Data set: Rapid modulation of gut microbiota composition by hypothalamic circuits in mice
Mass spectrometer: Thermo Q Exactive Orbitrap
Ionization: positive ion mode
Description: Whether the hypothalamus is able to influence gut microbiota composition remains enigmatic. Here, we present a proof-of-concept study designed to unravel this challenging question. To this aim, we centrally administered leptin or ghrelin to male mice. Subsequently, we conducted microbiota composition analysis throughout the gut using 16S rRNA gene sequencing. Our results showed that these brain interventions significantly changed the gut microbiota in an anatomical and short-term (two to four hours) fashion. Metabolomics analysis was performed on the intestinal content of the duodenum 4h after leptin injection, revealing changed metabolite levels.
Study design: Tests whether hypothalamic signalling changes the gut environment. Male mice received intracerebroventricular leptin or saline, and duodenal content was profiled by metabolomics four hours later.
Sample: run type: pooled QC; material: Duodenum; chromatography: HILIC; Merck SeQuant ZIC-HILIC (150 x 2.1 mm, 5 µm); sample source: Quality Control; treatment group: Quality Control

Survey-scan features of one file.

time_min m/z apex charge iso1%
6.98 216.1594 1.2e5 - -
6.98 131.0815 3.7e4 - -
7.04 170.0811 6.3e5 1 8
7.04 206.0845 4.4e5 1 8
7.04 372.2378 4.3e5 - -
7.04 316.2117 3.2e5 - -
7.04 443.3227 2.6e5 1 25
7.04 392.2541 2.4e5 - -
7.04 547.3045 1.8e5 - -
7.04 310.1468 1.0e5 - -
7.04 124.1121 7.3e4 - -
7.04 496.2726 5.3e4 - -
7.09 100.1120 1.1e6 - -
7.09 72.0809 6.0e5 - -
7.09 79.0291 5.4e5 - -
7.09 170.1175 4.1e5 - -
7.09 358.2584 2.1e5 - -
7.09 192.1594 1.9e5 - -
7.09 244.1541 1.7e5 - -
7.09 154.0611 1.5e5 - -
7.09 220.1002 8.9e4 - -
7.09 99.0917 8.4e4 - -
7.09 489.3070 6.2e4 - -
7.09 110.5216 4.9e4 - -
7.09 206.0967 4.5e4 - -
7.09 110.0545 3.4e4 - -
7.14 143.1260 1.1e6 - -
7.14 549.3206 5.4e5 - -
7.14 196.1695 4.5e5 - -
7.14 155.0895 3.9e5 - -
7.14 360.2740 3.7e5 - -
7.14 200.1644 1.8e5 - -
7.14 381.3108 1.6e5 - -
7.14 178.1227 7.9e4 - -
7.14 92.0368 5.5e4 - -
7.14 153.1022 5.3e4 - -
7.14 103.0866 4.2e4 - -
7.14 61.0480 3.5e4 - -
7.14 97.0396 3.3e4 - -
7.14 171.1128 3.1e4 - -
